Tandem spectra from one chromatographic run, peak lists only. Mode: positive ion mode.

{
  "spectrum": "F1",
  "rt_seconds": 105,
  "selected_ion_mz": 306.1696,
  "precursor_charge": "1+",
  "masses": [150.052, 185.135, 187.143, 205.085, 215.069, 218.079, 219.111, 229.121, 235.107, 245.089, 245.128, 246.111, 247.107, 248.090, 261.091, 261.124, 262.105, 263.104, 263.136, 265.117, 271.107, 275.102, 279.097, 279.130, 289.081, 289.116, 289.152, 290.102],
  "heights": [3, 5, 6, 3, 4, 4, 5, 3, 4, 5, 14, 5, 4, 3, 8, 20, 8, 4, 11, 4, 6, 5, 7, 8, 23, 100, 10, 11]
}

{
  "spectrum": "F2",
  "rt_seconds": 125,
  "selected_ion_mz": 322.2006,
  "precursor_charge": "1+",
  "masses": [202.143, 276.082, 304.081, 304.118, 304.155, 305.112, 322.199],
  "heights": [1, 1, 1, 2, 1, 1, 100]
}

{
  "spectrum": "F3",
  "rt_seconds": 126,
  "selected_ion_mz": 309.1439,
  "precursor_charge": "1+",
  "masses": [220.097, 223.107, 224.115, 235.110, 246.112, 247.109, 247.144, 248.092, 248.127, 249.090, 249.123, 263.105, 263.139, 264.086, 264.124, 265.118, 265.153, 273.089, 273.123, 274.071, 274.108, 277.118, 281.115, 291.099, 291.134, 292.084, 292.116, 309.145],
  "heights": [1, 9, 1, 1, 2, 1, 2, 1, 1, 1, 1, 3, 2, 1, 1, 1, 1, 1, 2, 1, 1, 1, 1, 7, 18, 1, 2, 100]
}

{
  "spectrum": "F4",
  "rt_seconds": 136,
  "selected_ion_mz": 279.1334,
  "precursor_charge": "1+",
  "masses": [103.038, 120.080, 163.086, 166.085, 177.102, 217.098, 217.132, 219.115, 222.111, 229.096, 233.093, 233.130, 234.111, 235.143, 237.088, 247.107, 251.107, 251.138, 261.088, 261.123, 261.158, 262.106, 265.082, 279.134],
  "heights": [1, 2, 8, 1, 1, 1, 1, 1, 1, 1, 1, 1, 1, 1, 1, 6, 1, 1, 3, 11, 1, 1, 1, 100]
}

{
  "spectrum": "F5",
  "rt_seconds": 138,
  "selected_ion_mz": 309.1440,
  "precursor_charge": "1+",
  "masses": [223.107, 235.109, 246.111, 247.109, 247.143, 248.091, 248.127, 249.090, 249.124, 251.103, 263.107, 263.139, 264.087, 264.120, 265.119, 265.153, 273.086, 273.123, 274.107, 277.082, 277.117, 281.117, 291.098, 291.134, 292.081, 292.118, 292.154, 309.145],
  "heights": [4, 2, 1, 2, 2, 1, 1, 1, 2, 1, 3, 4, 1, 2, 2, 2, 1, 5, 1, 1, 2, 1, 9, 21, 1, 4, 2, 100]
}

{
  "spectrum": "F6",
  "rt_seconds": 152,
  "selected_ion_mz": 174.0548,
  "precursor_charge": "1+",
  "masses": [146.060, 174.055],
  "heights": [47, 100]
}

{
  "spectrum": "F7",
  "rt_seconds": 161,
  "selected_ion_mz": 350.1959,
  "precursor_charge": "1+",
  "masses": [203.102, 286.108, 288.194, 290.104, 304.117, 304.154, 314.138, 322.126, 332.112, 332.149, 332.180, 333.105, 333.142, 350.193],
  "heights": [4, 1, 1, 1, 1, 1, 1, 1, 3, 3, 2, 1, 1, 100]
}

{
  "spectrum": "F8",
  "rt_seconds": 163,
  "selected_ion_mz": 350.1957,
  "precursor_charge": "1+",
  "masses": [203.102, 291.134, 304.117, 332.113, 332.151, 332.185, 333.143, 350.194],
  "heights": [3, 1, 1, 2, 2, 2, 1, 100]
}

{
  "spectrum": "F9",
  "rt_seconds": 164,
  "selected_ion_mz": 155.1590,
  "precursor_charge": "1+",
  "masses": [91.054, 92.060, 121.098, 155.158],
  "heights": [15, 26, 71, 100]
}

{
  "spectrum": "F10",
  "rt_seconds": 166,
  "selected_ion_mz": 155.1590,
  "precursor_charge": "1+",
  "masses": [91.054, 92.060, 121.097, 155.158],
  "heights": [16, 26, 70, 100]
}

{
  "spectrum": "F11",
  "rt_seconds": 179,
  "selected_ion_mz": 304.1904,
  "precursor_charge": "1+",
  "masses": [217.107, 230.117, 243.087, 244.096, 258.076, 258.109, 258.149, 259.142, 260.127, 260.161, 272.074, 276.086, 276.121, 286.086, 286.115, 286.142, 286.179, 287.138, 304.189],
  "heights": [1, 1, 1, 1, 1, 2, 1, 1, 1, 1, 1, 1, 1, 2, 1, 1, 1, 9, 100]
}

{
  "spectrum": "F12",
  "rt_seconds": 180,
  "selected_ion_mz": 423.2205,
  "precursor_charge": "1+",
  "masses": [111.044, 213.124, 299.127, 313.110, 317.104, 331.129, 341.102, 341.141, 343.125, 345.103, 349.138, 359.116, 359.160, 361.125, 361.173, 363.118, 363.155, 377.131, 377.174, 379.139, 387.117, 387.157, 391.151, 405.117, 405.169, 406.149, 423.218],
  "heights": [1, 1, 1, 1, 1, 1, 1, 1, 1, 1, 1, 1, 1, 1, 1, 1, 1, 2, 1, 1, 1, 1, 1, 3, 4, 1, 100]
}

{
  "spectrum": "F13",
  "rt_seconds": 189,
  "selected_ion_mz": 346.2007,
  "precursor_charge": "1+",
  "masses": [300.091, 300.124, 300.161, 301.116, 302.142, 318.132, 328.082, 328.120, 328.156, 329.112, 329.148, 346.199],
  "heights": [1, 1, 1, 1, 1, 1, 1, 2, 2, 1, 1, 100]
}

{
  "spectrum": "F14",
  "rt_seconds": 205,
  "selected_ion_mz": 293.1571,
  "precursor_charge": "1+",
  "masses": [105.033, 153.110, 171.120, 172.124, 275.146, 293.156],
  "heights": [4, 2, 89, 7, 5, 100]
}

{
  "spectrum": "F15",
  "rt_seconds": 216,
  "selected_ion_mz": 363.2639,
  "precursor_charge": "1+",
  "masses": [346.127, 363.263],
  "heights": [1, 100]
}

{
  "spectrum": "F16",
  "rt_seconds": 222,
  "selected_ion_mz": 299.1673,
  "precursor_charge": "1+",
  "masses": [81.069, 83.085, 89.023, 93.069, 95.085, 107.085, 111.044, 121.101, 123.116, 131.085, 135.080, 141.037, 141.073, 151.057, 159.047, 163.075, 163.148, 173.132, 185.062, 187.148, 211.078, 211.151, 221.135, 233.153, 253.123, 281.115, 281.154, 299.168],
  "heights": [12, 3, 3, 8, 3, 7, 5, 8, 53, 3, 3, 4, 100, 4, 9, 7, 6, 18, 7, 8, 5, 16, 4, 7, 5, 3, 4, 83]
}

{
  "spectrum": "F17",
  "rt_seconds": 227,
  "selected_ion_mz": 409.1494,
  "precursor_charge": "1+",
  "masses": [151.076, 179.070, 203.107, 241.122, 261.113, 271.133, 285.113, 299.125, 303.120, 317.138, 327.124, 327.160, 331.118, 335.121, 345.135, 347.146, 349.139, 359.122, 363.147, 365.161, 373.130, 373.172, 377.134, 377.172, 377.223, 391.143, 391.195, 409.144],
  "heights": [5, 4, 5, 5, 5, 4, 5, 7, 8, 9, 9, 5, 6, 6, 15, 8, 10, 6, 15, 6, 11, 5, 11, 5, 8, 33, 15, 100]
}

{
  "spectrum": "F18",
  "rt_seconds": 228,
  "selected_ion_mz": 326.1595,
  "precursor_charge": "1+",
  "masses": [74.023, 95.085, 126.054, 155.106, 161.096, 165.090, 175.111, 191.106, 193.122, 198.076, 202.122, 203.106, 220.133, 221.116, 230.117, 234.147, 248.127, 262.107, 262.142, 266.138, 276.121, 280.119, 280.153, 294.133, 308.112, 308.148, 308.217, 326.161],
  "heights": [7, 8, 4, 8, 7, 5, 13, 5, 14, 5, 7, 19, 7, 6, 10, 5, 25, 6, 6, 21, 6, 5, 56, 17, 13, 21, 6, 100]
}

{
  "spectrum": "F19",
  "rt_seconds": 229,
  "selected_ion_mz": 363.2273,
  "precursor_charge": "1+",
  "masses": [317.112, 327.205, 345.216, 363.229],
  "heights": [1, 3, 36, 100]
}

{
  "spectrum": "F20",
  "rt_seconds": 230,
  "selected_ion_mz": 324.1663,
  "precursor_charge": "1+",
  "masses": [232.095, 236.128, 246.112, 250.108, 250.126, 256.191, 260.126, 262.144, 262.178, 264.087, 264.121, 274.107, 278.102, 278.137, 282.153, 288.087, 288.123, 288.160, 292.081, 292.117, 292.188, 296.088, 306.098, 306.134, 306.170, 306.207, 306.243, 324.167],
  "heights": [2, 1, 2, 1, 2, 1, 3, 1, 2, 1, 3, 1, 3, 5, 3, 2, 3, 1, 1, 3, 2, 2, 5, 13, 4, 4, 3, 100]
}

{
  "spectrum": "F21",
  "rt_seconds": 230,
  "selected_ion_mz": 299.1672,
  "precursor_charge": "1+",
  "masses": [81.069, 83.085, 93.069, 95.085, 107.085, 109.101, 119.016, 121.064, 121.101, 123.116, 131.016, 131.085, 135.080, 135.117, 143.016, 149.132, 151.075, 161.026, 163.075, 163.148, 173.132, 177.090, 187.148, 191.142, 229.088, 233.153, 253.123, 299.168],
  "heights": [3, 3, 4, 5, 4, 2, 3, 2, 3, 9, 7, 2, 2, 2, 7, 5, 3, 3, 5, 4, 14, 2, 4, 3, 2, 6, 2, 100]
}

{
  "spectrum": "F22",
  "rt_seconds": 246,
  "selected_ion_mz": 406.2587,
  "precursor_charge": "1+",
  "masses": [146.095, 388.246, 406.257],
  "heights": [1, 1, 100]
}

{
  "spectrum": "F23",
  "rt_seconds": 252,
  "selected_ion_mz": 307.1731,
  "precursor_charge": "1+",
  "masses": [185.136, 186.139, 307.172],
  "heights": [100, 8, 70]
}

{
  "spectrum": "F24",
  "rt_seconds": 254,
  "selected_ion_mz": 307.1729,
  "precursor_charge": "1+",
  "masses": [185.136, 186.139, 307.172],
  "heights": [100, 8, 78]
}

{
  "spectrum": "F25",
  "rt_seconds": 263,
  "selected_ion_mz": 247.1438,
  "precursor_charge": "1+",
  "masses": [141.091, 147.055, 159.080, 159.116, 173.095, 174.091, 174.127, 176.106, 187.111, 188.107, 200.094, 201.090, 201.126, 202.088, 202.122, 204.137, 212.106, 218.104, 219.115, 219.151, 229.097, 229.137, 230.117, 247.145],
  "heights": [2, 7, 2, 3, 2, 5, 4, 2, 4, 2, 3, 3, 4, 3, 92, 4, 10, 5, 2, 2, 3, 5, 46, 100]
}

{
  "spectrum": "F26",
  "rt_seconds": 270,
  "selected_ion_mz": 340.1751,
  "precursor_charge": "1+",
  "masses": [95.085, 140.070, 155.106, 161.096, 166.086, 175.111, 179.106, 202.122, 203.106, 205.121, 207.137, 208.119, 212.091, 230.117, 234.148, 235.132, 248.128, 262.143, 276.123, 280.119, 280.154, 294.136, 294.169, 308.112, 308.148, 322.128, 322.164, 340.178],
  "heights": [12, 10, 12, 6, 8, 23, 11, 11, 32, 8, 20, 6, 6, 9, 15, 8, 12, 23, 8, 6, 17, 6, 100, 13, 18, 9, 12, 73]
}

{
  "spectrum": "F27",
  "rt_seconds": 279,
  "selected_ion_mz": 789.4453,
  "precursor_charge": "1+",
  "masses": [789.441],
  "heights": [100]
}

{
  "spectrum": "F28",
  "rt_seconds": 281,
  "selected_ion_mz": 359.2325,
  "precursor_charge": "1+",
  "masses": [107.084, 122.096, 133.101, 135.080, 136.082, 136.112, 149.096, 160.112, 161.095, 164.107, 176.107, 178.122, 188.107, 196.133, 205.133, 206.137, 223.144, 225.158, 233.129, 251.139, 264.159, 312.194, 313.201, 316.263, 341.221, 342.210, 343.210, 359.237],
  "heights": [5, 3, 4, 13, 2, 3, 5, 4, 8, 9, 4, 4, 3, 5, 40, 9, 3, 2, 2, 2, 2, 4, 2, 2, 6, 5, 3, 100]
}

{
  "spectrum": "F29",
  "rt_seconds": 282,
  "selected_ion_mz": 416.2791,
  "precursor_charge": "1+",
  "masses": [89.059, 133.085, 138.127, 164.143, 177.150, 178.160, 189.074, 190.158, 194.154, 218.189, 243.136, 259.131, 274.216, 317.136, 335.146, 352.160, 353.156, 354.276, 370.127, 370.165, 370.271, 380.151, 380.257, 381.149, 388.176, 398.163, 398.268, 416.282],
  "heights": [2, 3, 1, 1, 2, 2, 2, 8, 1, 2, 1, 2, 22, 2, 2, 2, 2, 2, 1, 3, 1, 1, 5, 2, 1, 4, 50, 100]
}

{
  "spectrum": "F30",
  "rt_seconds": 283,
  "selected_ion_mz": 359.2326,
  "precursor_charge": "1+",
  "masses": [96.080, 107.085, 122.096, 133.101, 135.080, 136.112, 146.096, 149.096, 160.111, 161.095, 163.123, 164.106, 176.106, 178.122, 188.108, 196.132, 205.133, 208.132, 223.145, 233.128, 251.139, 264.158, 312.195, 341.141, 341.180, 341.222, 342.204, 359.234],
  "heights": [2, 6, 4, 5, 11, 2, 2, 7, 4, 10, 2, 8, 4, 5, 2, 6, 43, 2, 2, 2, 4, 2, 5, 2, 2, 5, 5, 100]
}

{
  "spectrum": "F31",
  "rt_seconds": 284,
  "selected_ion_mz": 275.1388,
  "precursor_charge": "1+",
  "masses": [93.069, 108.080, 110.059, 136.075, 138.054, 138.091, 140.070, 150.091, 152.070, 159.117, 166.086, 187.111, 201.089, 201.127, 215.070, 215.105, 215.142, 229.083, 229.120, 229.156, 230.116, 233.118, 247.146, 257.092, 257.126, 257.155, 258.111, 275.140],
  "heights": [2, 3, 1, 28, 1, 1, 1, 1, 14, 1, 1, 2, 1, 2, 1, 4, 1, 1, 4, 1, 2, 2, 8, 1, 3, 2, 5, 100]
}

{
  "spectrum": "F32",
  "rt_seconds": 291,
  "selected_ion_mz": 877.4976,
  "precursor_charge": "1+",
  "masses": [877.494, 877.707],
  "heights": [100, 3]
}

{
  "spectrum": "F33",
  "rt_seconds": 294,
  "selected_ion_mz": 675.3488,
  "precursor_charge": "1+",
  "masses": [176.106, 177.110, 206.117, 216.102, 234.112, 235.116, 293.146, 601.346, 602.349, 603.352, 675.346],
  "heights": [33, 5, 3, 1, 3, 1, 1, 24, 17, 3, 100]
}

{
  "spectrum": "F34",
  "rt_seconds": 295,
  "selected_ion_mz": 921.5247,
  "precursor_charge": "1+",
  "masses": [921.520, 921.675, 921.749],
  "heights": [100, 4, 4]
}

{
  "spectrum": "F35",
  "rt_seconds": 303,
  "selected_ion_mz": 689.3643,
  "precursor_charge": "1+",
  "masses": [190.122, 191.126, 220.133, 221.136, 248.127, 249.131, 307.165, 533.285, 615.362, 616.366, 617.369, 689.362],
  "heights": [27, 3, 11, 1, 23, 3, 3, 1, 19, 8, 1, 100]
}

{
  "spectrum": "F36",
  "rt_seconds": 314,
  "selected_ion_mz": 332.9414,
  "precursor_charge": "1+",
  "masses": [201.129, 213.129, 227.107, 227.143, 241.121, 241.159, 245.118, 245.154, 255.102, 255.139, 259.107, 259.134, 269.117, 269.153, 271.169, 273.116, 273.145, 287.085, 287.124, 287.162, 289.142, 291.134, 297.148, 301.116, 301.899, 305.147, 315.124, 315.159],
  "heights": [4, 4, 5, 4, 5, 4, 5, 5, 5, 5, 9, 6, 4, 9, 4, 6, 9, 4, 10, 14, 4, 17, 6, 11, 100, 5, 10, 20]
}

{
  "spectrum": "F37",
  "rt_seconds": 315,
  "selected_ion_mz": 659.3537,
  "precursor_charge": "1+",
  "masses": [176.106, 177.110, 206.117, 207.118, 216.101, 234.112, 235.115, 585.351, 586.354, 587.357, 659.351],
  "heights": [26, 4, 4, 1, 1, 4, 1, 22, 11, 2, 100]
}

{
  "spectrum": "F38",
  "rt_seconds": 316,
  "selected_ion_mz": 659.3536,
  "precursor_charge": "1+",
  "masses": [176.106, 177.112, 206.117, 234.112, 585.351, 586.355, 659.351],
  "heights": [22, 2, 3, 4, 23, 6, 100]
}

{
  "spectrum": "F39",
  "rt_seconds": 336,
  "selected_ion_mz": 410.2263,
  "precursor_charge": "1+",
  "masses": [154.086, 236.164, 310.174, 372.252, 410.226],
  "heights": [2, 1, 1, 1, 100]
}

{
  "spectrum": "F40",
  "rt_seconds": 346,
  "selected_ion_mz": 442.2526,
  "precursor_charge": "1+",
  "masses": [410.226, 411.229],
  "heights": [100, 12]
}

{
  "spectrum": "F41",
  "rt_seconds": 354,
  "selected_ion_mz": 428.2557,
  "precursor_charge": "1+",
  "masses": [252.159, 288.135, 392.278, 393.282, 428.255],
  "heights": [1, 1, 6, 1, 100]
}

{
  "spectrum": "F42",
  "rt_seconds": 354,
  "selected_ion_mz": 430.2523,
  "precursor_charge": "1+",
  "masses": [252.159, 290.132, 392.278, 393.282, 394.285, 430.252],
  "heights": [1, 1, 5, 2, 1, 100]
}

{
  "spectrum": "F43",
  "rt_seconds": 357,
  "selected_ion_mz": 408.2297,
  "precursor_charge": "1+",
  "masses": [407.081, 407.998, 408.080, 408.229],
  "heights": [5, 20, 5, 100]
}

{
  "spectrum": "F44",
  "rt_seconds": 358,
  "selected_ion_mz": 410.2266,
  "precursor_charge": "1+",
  "masses": [129.027, 154.086, 164.106, 208.132, 236.164, 310.174, 372.251, 373.256, 410.226],
  "heights": [1, 2, 1, 1, 1, 1, 1, 1, 100]
}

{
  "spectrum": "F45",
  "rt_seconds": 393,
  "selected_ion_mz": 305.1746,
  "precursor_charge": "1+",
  "masses": [125.095, 151.075, 153.090, 155.025, 173.095, 185.131, 189.091, 199.112, 203.107, 205.122, 217.121, 217.158, 227.106, 227.142, 231.100, 231.136, 241.122, 241.158, 245.116, 245.152, 247.132, 259.130, 259.168, 263.163, 269.153, 277.180, 287.128, 287.163],
  "heights": [6, 12, 9, 13, 8, 7, 7, 7, 8, 11, 10, 8, 8, 10, 11, 7, 7, 11, 14, 25, 29, 14, 29, 13, 14, 20, 14, 100]
}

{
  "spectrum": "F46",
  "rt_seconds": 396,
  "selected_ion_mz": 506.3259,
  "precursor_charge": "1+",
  "masses": [110.096, 142.086, 206.191, 286.215, 352.203, 370.212, 386.209, 402.219, 420.229, 438.193, 456.204, 474.215, 488.237, 506.325],
  "heights": [1, 5, 1, 2, 2, 14, 1, 1, 3, 1, 10, 32, 1, 100]
}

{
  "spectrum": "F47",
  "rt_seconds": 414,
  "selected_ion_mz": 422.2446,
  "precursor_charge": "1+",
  "masses": [146.092, 354.241, 390.218, 391.221, 422.245],
  "heights": [2, 5, 100, 21, 19]
}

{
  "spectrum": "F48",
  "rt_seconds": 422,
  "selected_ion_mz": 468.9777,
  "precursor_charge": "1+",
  "masses": [169.013, 174.067, 175.075, 186.015, 300.971, 324.062, 326.950, 342.072, 468.976],
  "heights": [6, 12, 5, 2, 1, 1, 1, 1, 100]
}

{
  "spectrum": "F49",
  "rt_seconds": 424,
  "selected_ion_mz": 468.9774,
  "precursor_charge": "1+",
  "masses": [169.013, 174.067, 175.075, 186.015, 300.971, 324.062, 326.950, 342.072, 434.132, 468.976],
  "heights": [5, 11, 5, 2, 1, 1, 1, 1, 1, 100]
}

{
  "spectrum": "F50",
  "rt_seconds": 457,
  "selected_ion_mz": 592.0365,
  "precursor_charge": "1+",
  "masses": [96.080, 186.127, 240.114, 258.124, 260.121, 336.172, 354.137, 356.134, 372.148, 374.145, 411.976, 429.987, 454.069, 574.016, 592.034],
  "heights": [4, 3, 3, 26, 4, 3, 8, 4, 100, 38, 5, 4, 5, 4, 36]
}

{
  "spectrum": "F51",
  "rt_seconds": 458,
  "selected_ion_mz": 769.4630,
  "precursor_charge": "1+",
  "masses": [95.078, 127.121, 133.882, 145.011, 146.026, 172.926, 190.955, 294.145, 342.844, 351.310, 392.031, 460.481, 509.975, 525.546, 615.017, 638.992, 673.407, 674.410, 691.428, 692.432, 709.439, 710.442, 711.436, 751.437, 752.448, 767.085, 769.460],
  "heights": [1, 2, 1, 1, 1, 1, 1, 1, 1, 2, 1, 1, 1, 1, 1, 1, 4, 2, 10, 14, 35, 53, 2, 4, 6, 1, 100]
}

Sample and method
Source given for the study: environmental samples
Instrument: LTQ Orbitrap Elite
Latitude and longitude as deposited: 32.87 N, 117.26 W
Method: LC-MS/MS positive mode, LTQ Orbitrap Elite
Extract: PPL solid-phase extraction
Material: seawater or river water
Setting: pier ocean water
Dataset: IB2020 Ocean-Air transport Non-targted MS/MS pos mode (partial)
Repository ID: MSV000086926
